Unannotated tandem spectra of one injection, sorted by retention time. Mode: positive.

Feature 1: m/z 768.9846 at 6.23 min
very strong (above 50% of base peak): [768.9869	766.5105]
strong (15-50%): [133.0844	89.0588	767.0088	291.2328	177.1114]
medium (4-15%): [247.2055	757.9954	144.0770	760.4697	221.1377	758.4904	265.1651	761.4808	760.9660	165.0905	124.0797	121.0639	134.0873	127.1497	243.1531	131.0697	155.0965	451.2244	166.0913	218.1233	758.9977]

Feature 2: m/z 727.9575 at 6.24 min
very strong (above 50% of base peak): [725.4611	724.9587]
strong (15-50%): [725.9630	133.0857	89.0597	291.2318	177.1130	247.2039]
medium (4-15%): [221.1383	716.9471	716.4448	102.0675	85.0996	144.0794	724.4928	451.2279	147.0789	199.1250	121.0647	131.0698	287.1765	87.0426	243.1553	265.1620	188.1045	232.1290	210.1171	134.0894]

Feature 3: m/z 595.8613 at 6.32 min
very strong (above 50% of base peak): [595.8597]
strong (15-50%): [89.0583	177.1109	592.8762	593.3860	133.0832]
medium (4-15%): [584.3633	124.0828	495.2552	585.3703	521.3087	593.8832	166.0906	165.0938	232.1236	287.1805	221.1345	584.8808	451.2297	585.8755	291.2361	109.0700	87.0428	147.0763	407.2047	85.0976	131.0688	593.9431]

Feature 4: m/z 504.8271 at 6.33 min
very strong (above 50% of base peak): [133.0845	177.1114	165.0909	121.0645]
strong (15-50%): [89.0606	85.0996	188.1017	127.1440	433.7480	496.8165	451.2307	254.1477	433.2371	333.2069	496.3073	87.0427	155.1003	298.6807	131.0688	291.2339	435.2312	407.2038	117.0983	144.0762	193.1217	375.2005	457.9216	503.2995]

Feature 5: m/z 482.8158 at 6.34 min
very strong (above 50% of base peak): [133.0898	85.1019	89.0582	481.2780	177.1127]
strong (15-50%): [474.3086	291.2346	178.1116	209.1130	247.2029	480.2696	411.2308	254.1462	472.3171	199.1214	221.1344	144.0774	391.1758	146.0935	232.1356	233.1528	471.8280	203.1400	155.1009	147.0706	479.2438	481.2324	119.0480]

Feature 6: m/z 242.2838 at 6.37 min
very strong (above 50% of base peak): [242.2859]
medium (4-15%): [223.1937	169.0591	181.1070	114.1328	176.9947	188.8558	175.9530	85.1025	163.1404]

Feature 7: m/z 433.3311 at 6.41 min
very strong (above 50% of base peak): [433.3341	273.2184	255.2094]
strong (15-50%): [415.3224	416.3279]
medium (4-15%): [145.1022	187.1476	161.1301	121.0990	397.2249	302.2686	122.0195	141.0771	415.2889	113.0571	147.1153	143.1058	431.2704	97.0677	156.9999	247.0810	417.2923	417.3379	185.0451	294.2790	379.3360	137.1649	174.1363]

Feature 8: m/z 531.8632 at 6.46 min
very strong (above 50% of base peak): [89.0590	133.0856	523.8495]
strong (15-50%): [177.1131	523.3497	531.8644	529.3753	210.1142	291.2303	232.1289	247.2059	276.1555]
medium (4-15%): [166.0918	439.2581	231.2081	529.8306	250.1852	360.7630	124.0788	188.1029	455.2556	428.2831	520.8594	380.2048	521.3655	189.1094	221.1381	233.1687]

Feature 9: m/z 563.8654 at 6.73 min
very strong (above 50% of base peak): [563.8607]
strong (15-50%): [155.0985	561.3958	144.0779	177.1081	89.0587	221.1415	561.8881	283.1753	133.0812]
medium (4-15%): [553.3663	188.1020	271.2652	377.2086	277.2257	552.3684	334.1986	445.2686	505.3340	561.5910	189.1513	232.1351	323.7350	166.0940	205.1616	279.1951	312.7416	320.1809]

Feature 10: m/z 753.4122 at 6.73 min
very strong (above 50% of base peak): [753.4022]
strong (15-50%): [751.5223	751.4443	694.3905	751.4225	693.3759]
medium (4-15%): [573.3475	751.8299	574.3536	99.0798	453.2761	631.3594	750.4346	633.3499	669.3823	750.5147	157.1195	225.2340	749.4661	631.3903	201.0653	177.1137	691.3946	454.2301	527.6116	213.0222	176.1026	393.2694]

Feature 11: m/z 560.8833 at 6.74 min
very strong (above 50% of base peak): [133.0845	552.3664	560.8778	89.0610]
strong (15-50%): [558.4026	177.1108	265.1678	166.0864	87.0404	377.2123	155.0950	461.2668	210.1167	163.1606	144.0772	553.3698	131.0699	146.1005	499.3570	165.0885	177.1669	221.1381	229.1046	499.2296	325.2710	462.5536	188.1073	199.0981]

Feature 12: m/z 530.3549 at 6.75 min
very strong (above 50% of base peak): [89.0588]
strong (15-50%): [177.1117	210.1166	527.3971	188.1100	175.0979	371.2282	83.0876	200.1579	142.1614	243.1537	85.1042	428.7525	134.0925	345.2433	530.3610]
medium (4-15%): [255.2186	472.7693	144.0790	239.1449	273.1126	291.2250	100.1182	103.0698	185.0378	238.9278	360.2199	404.2364]

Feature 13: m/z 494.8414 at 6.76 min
very strong (above 50% of base peak): [133.0855	89.0608	435.2731	395.2289	486.3285]
strong (15-50%): [177.1130	375.2538	188.1015	486.8350	493.3146	85.1012	221.1392	315.2287	134.0904	210.1147	254.1450	323.2360	492.8618	244.1523	87.0453	232.1356]
medium (4-15%): [155.0988	227.2027	315.2819	367.2466	83.0827	395.7231	434.2527]

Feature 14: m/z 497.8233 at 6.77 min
very strong (above 50% of base peak): [497.8279	495.2947]
strong (15-50%): [89.0575	133.0851	496.2946	188.1045	177.1124]
medium (4-15%): [486.3319	486.8331	375.2538	155.0985	435.2710	166.0954	210.1106	255.2323	396.2264	87.0425	107.0703	144.0750	221.1359	376.2406	279.2060	195.1195	254.1414	232.1304	436.2751	495.2213]
weak (below 4%): [331.1766]

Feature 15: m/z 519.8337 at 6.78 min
very strong (above 50% of base peak): [519.8351]
strong (15-50%): [508.8402]
medium (4-15%): [509.3437	177.1114	517.3524	133.0870	210.1178	89.0617	516.8583	221.1390	417.2422	80.0576	373.2136	377.2122	447.7399	276.1552	518.3325]
weak (below 4%): [135.0922	178.1160	85.1023	86.1046	345.7415	481.2658	175.1015	227.2428	255.2298	258.1732	518.2785]

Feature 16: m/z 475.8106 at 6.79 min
very strong (above 50% of base peak): [475.8087]
strong (15-50%): [89.0582	133.0854	177.1116	188.1020]
medium (4-15%): [373.7140	464.3159	464.8135	373.2133	333.1934	419.2386	87.0416]
weak (below 4%): [144.0774	320.6956	166.0881	221.1305	329.1956	85.0983	399.2747	473.3398	190.1304	421.2367	440.6926	473.8144]

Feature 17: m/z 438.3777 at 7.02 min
very strong (above 50% of base peak): [421.3580	239.1456]
strong (15-50%): [422.3553	133.0857	177.1134	98.9837	438.3822]
medium (4-15%): [381.2074	79.0519	89.0607	90.8632	377.2785	219.0402	276.1180	298.1714	436.4012	183.2011	253.0988	313.1713	423.3678	377.3070	119.0819	325.2810	271.3119	353.2752	436.3111	139.0478	221.1367]

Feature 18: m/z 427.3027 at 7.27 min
very strong (above 50% of base peak): [427.3035]
strong (15-50%): [166.0855]
medium (4-15%): [120.0813]
weak (below 4%): [103.0511	225.1171	272.2411	121.1039	105.0735	285.8149	312.0053	179.0463	294.1260	353.3119	308.2658	147.1153	98.1034	215.1377	340.2763	370.3044	263.2374	382.2999	297.2364	384.1767	425.3641	168.0357	407.1136	409.3447]

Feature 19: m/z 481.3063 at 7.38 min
very strong (above 50% of base peak): [481.3082]
strong (15-50%): [283.2653]
medium (4-15%): [89.0583	133.0851	85.1023	166.0928]
weak (below 4%): [211.1201	373.7090	299.2972	289.1873	221.1375	201.1612	210.1187	479.3310	443.3672	141.1623	239.2328	415.8141	202.1190	470.2961	408.7672	293.7230	144.0740	155.0976	221.2336	229.1540	255.2702	406.3100]

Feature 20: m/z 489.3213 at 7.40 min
very strong (above 50% of base peak): [489.3257]
strong (15-50%): [487.3304]
medium (4-15%): [144.0765	478.3452	166.0929	373.7131	177.1134	188.0976	333.1864	99.1141	373.2163	89.0595	276.1544	478.8339	479.3276	359.7812]
weak (below 4%): [271.7144	307.1847	210.1170	221.1329	232.1345	133.0839	265.1487	303.1436	429.2786	437.2241	124.0812	427.3438]

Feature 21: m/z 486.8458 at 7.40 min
very strong (above 50% of base peak): [89.0574	133.0878	478.3380]
strong (15-50%): [373.7204	254.1432	124.0867	144.0752	479.3386	478.8296	373.2243	177.1141	315.7263	217.0999	85.1065	467.3250	320.2629	373.1920	221.1356	283.2782	415.1734	457.3186	155.1812	467.4224	99.0776	362.2218	388.4099	393.2213	90.0602]

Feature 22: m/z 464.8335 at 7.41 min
very strong (above 50% of base peak): [254.1403	89.0601	210.1138	351.2008	198.1243	188.1022]
strong (15-50%): [177.1232	161.1241	225.0448	293.2225	133.0843	178.1737	111.0948	113.1291	117.0906	178.1141	375.1908	331.1722	344.3028	444.3682	177.1097	233.1825	151.0719	211.2512	421.2592	463.2989	199.1501	210.0637]

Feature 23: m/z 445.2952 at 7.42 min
very strong (above 50% of base peak): [445.2975]
medium (4-15%): [89.0583	221.1378]
weak (below 4%): [133.0832	188.1042	166.0909	329.1959	211.2455	177.1141	443.3479	329.6930	90.0621	246.9420	141.1660	394.3715	400.2635	173.1033	183.1160	395.8420	102.0675	185.1926	124.0781	213.1761	191.0161	143.0876	164.1060	147.0900	218.1245]

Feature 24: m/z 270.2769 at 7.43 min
very strong (above 50% of base peak): [270.2777]
medium (4-15%): [88.0770	111.1193	230.1124]
weak (below 4%): [251.2021]

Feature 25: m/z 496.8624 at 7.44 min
very strong (above 50% of base peak): [89.0574]
strong (15-50%): [133.0877	494.5658	101.0959	495.3207	494.8288	85.1005	155.0962	177.1681]
medium (4-15%): [272.1940	301.2540	146.0931	319.1746	247.2079	407.3335	493.8465	386.2865	457.3423	161.1117	191.1760	353.2214	177.1132	155.0080	309.2891	166.0929	175.1076	252.1132	480.4056]

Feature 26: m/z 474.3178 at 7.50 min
very strong (above 50% of base peak): [474.3157]
strong (15-50%): [471.3255]
medium (4-15%): [471.3662	472.3772	133.0947	435.3064	472.3279	357.2776	254.1464	172.1133	449.2673	472.5509	139.0626	146.0946	194.1220	97.0634	435.8038	472.7983	221.1363	90.0627	191.1457	154.0944	351.7002	145.1042	435.3887	471.2789	89.0584	193.0514]

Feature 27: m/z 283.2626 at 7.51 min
very strong (above 50% of base peak): [283.2654]
medium (4-15%): [205.0945	241.8615	159.1129	221.1871	225.2248]

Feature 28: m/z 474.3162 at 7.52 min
very strong (above 50% of base peak): [474.3178]
strong (15-50%): [471.3685	472.3258	471.3308	283.2636	472.3542]
medium (4-15%): [379.2355	385.2417	89.0576	446.1845	182.0858	188.1031	83.0844	371.1922	172.1095	256.9372	316.2107	255.2439	194.1154	200.0942	270.7687	237.2085	292.1886	457.3638	161.1351	175.0961	207.0533	101.0999]

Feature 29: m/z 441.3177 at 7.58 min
very strong (above 50% of base peak): [441.3194]
medium (4-15%): [163.1462	98.1110	271.9709	205.2012	423.2160	206.1954	438.5256	161.0917	332.8444	246.2331	427.3649	439.3231	194.1038	203.1793	345.3250	348.8516	117.0476	307.1865	439.2797]
weak (below 4%): [261.2751	439.2173]

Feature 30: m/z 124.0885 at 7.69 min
very strong (above 50% of base peak): [124.0863]
strong (15-50%): [123.0908]
weak (below 4%): [123.0718	124.0370]

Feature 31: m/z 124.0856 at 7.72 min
very strong (above 50% of base peak): [124.0865]
medium (4-15%): [123.0900]
weak (below 4%): [124.0380]

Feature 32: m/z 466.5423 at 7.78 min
very strong (above 50% of base peak): [466.5370]
strong (15-50%): [133.0851]
medium (4-15%): [285.9760	464.2902	198.1490	223.0912	98.9863	123.1160	225.0504	271.1599	332.7070	135.1179	294.2451	149.0947	266.9934	316.1663	405.2895	391.7971	407.3040	121.0959	223.0546	321.2550	351.2030	447.3568	390.6670]

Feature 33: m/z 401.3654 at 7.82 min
very strong (above 50% of base peak): [109.1005]
strong (15-50%): [365.3415]
medium (4-15%): [127.1095	366.3413	399.2885	110.1055	239.2240	383.3606	365.2938]
weak (below 4%): [399.2390	399.3356	384.3114	115.9636	297.2831	362.7343	107.0875	315.1398	250.1061]

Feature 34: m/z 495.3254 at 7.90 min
very strong (above 50% of base peak): [495.3232]
strong (15-50%): [311.2944]
medium (4-15%): [177.1131	133.0843	312.2964	89.0579]
weak (below 4%): [178.1150	493.5540	474.0967	80.0563	87.0430	155.0969	352.3976	173.1596	298.2746	181.9489	334.1922	243.1470	109.1000	168.1059	97.0998	221.1454	135.1066	216.1286	267.2650	155.1689	186.1300	239.1543]

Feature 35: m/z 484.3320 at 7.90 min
very strong (above 50% of base peak): [311.2948	312.2968]
strong (15-50%): [267.2694	482.4012	463.2680	152.1490	232.1362	97.0967	220.1731	423.0722]
medium (4-15%): [89.0600	388.3207	266.2573	333.1820	113.1356	378.2214	81.0333	183.1704	239.1626	309.7421	482.5703	314.2760	465.4989	484.3265	177.1487	430.2598	481.2699	221.1426]

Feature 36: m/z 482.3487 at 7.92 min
very strong (above 50% of base peak): [311.2952]
strong (15-50%): [479.2654	480.5480	312.2973	463.3936	133.0844	313.3061	89.0618]
medium (4-15%): [99.1143	177.1157	166.0882	377.2188	464.3996	378.4050	361.3214	352.2071	240.1477	164.1751	463.3319	134.0895	466.4371	194.1189	228.2710	163.9117	289.1592	377.1847	457.7928	111.1151]

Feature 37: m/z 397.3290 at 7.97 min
very strong (above 50% of base peak): [397.3311]
medium (4-15%): [95.0814	321.8126	99.0504	194.0964	395.2206	121.0992	237.2225	311.2739	376.1212	395.3655	378.3395]

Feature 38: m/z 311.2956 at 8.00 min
very strong (above 50% of base peak): [214.0694	309.1351	98.0601]
strong (15-50%): [109.1049	99.0451	256.2617]

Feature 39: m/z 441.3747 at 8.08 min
very strong (above 50% of base peak): [441.3736]
strong (15-50%): [287.2380]
medium (4-15%): [191.1791	133.0922	283.2380	235.1534	187.1134	218.0368	205.1044	123.1179	129.0887	255.2180	137.1306	233.1617	406.1865	438.4999	109.0626	439.2924]
weak (below 4%): [270.3192	304.2401	343.0818	353.2829	188.1523]

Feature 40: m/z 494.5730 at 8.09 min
very strong (above 50% of base peak): [494.5687]
medium (4-15%): [242.2818	354.3351	98.9838	435.3479	251.0411	492.5663	133.0858	135.1138	267.1690	411.2630	491.4424	444.2857	85.1000	114.1366	433.3420	155.0047	349.2526	351.2783]
weak (below 4%): [163.0879	284.2693	240.9169]

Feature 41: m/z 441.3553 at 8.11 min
very strong (above 50% of base peak): [441.3536]
medium (4-15%): [438.5075	133.0860	285.1106	149.0919	260.1804	394.3443	359.0419]
weak (below 4%): [141.0920	231.1623	436.4148	162.9077	416.8267	421.2182	342.9851]

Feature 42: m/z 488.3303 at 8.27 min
very strong (above 50% of base peak): [488.3326]
medium (4-15%): [199.1279	485.3449	89.0599	486.3401	177.0450	477.3554	117.0874	177.1140	349.0575	243.1541	437.1759	147.0646	344.3615	419.2309	429.4097]
weak (below 4%): [341.3322	344.0895]

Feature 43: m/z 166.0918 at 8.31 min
very strong (above 50% of base peak): [124.0867]
strong (15-50%): [84.0437	85.0384]
medium (4-15%): [109.0990	139.1095	109.0747	149.0874	125.0799]

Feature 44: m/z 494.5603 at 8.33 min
very strong (above 50% of base peak): [327.0885	116.9916	267.1786	302.8192	99.1179	176.1522	473.3395	324.1452	98.9857	246.1965	465.1630	197.1342	492.5363]
strong (15-50%): [195.0619	433.3288	447.3371]

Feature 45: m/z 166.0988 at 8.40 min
very strong (above 50% of base peak): [166.0966	124.0855]
medium (4-15%): [146.9118	125.0864]
weak (below 4%): [148.0854	85.0352	143.9708]

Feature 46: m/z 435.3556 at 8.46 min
very strong (above 50% of base peak): [98.9830]
strong (15-50%): [80.9724]
medium (4-15%): [288.8086	194.9908	184.1327	216.9983	375.0211	283.1016	435.3554	184.1049	342.9830	232.9908	116.9931	229.0064	415.3487	433.3016	309.0723]

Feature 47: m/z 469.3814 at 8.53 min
very strong (above 50% of base peak): [469.3861]
medium (4-15%): [466.5324	467.5364]
weak (below 4%): [467.8030	177.0803	150.1336	188.1481	385.2259	466.4881	467.4649	467.2556	201.1631	356.2025	404.2132	467.3236	279.2682	466.4048	298.3503	363.3881	467.3905	466.3052	355.1075	466.0407]

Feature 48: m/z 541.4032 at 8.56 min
very strong (above 50% of base peak): [541.4094]
strong (15-50%): [282.2867	538.8825]
medium (4-15%): [138.0898	538.5361	167.0649	268.0658	195.9995	81.0317	124.0852	202.9831	301.0562	313.2092	89.0589	205.1082	201.0527	207.0279	483.2953	156.1051	300.2680	224.0694	299.0280	499.4051	538.4445	233.1694	375.2044	244.1710	292.8452]

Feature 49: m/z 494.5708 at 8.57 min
very strong (above 50% of base peak): [494.5642]
medium (4-15%): [89.0574	98.9845	100.9920]
weak (below 4%): [185.1187	189.0687	243.2790	101.0937	435.0963	492.5610	333.0132	437.0909	175.0909	435.3740	123.0783	341.2895	145.1240	290.9907	265.1659	437.1437	455.3315	491.4127	167.1748	242.2811	491.8308]

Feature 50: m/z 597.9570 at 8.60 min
very strong (above 50% of base peak): [173.1536	596.4062	185.1319	115.1095	175.1325	311.3059]
strong (15-50%): [81.0306	161.1348	310.3235	233.1786	283.2775	594.6055	552.5184	231.1944	595.4235	421.2457	234.1865	580.4901	593.4307	235.1522	331.1617	183.1372	200.0992	241.2453	278.0695	232.1847	249.2098	243.1769]

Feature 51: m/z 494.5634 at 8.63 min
very strong (above 50% of base peak): [494.5623]
medium (4-15%): [98.9849]
weak (below 4%): [133.0876	99.1160	313.2318	277.2158	375.7253	475.7462	282.3170	491.8191	491.3256	267.1655	155.0068]

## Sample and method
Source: Homo sapiens
Acquired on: maXis impact HD
Run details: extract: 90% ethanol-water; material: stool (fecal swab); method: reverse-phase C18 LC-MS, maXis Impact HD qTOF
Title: American Gut Phase 1 - Metabolomics
Tags: human, stool, fecal, metabolome
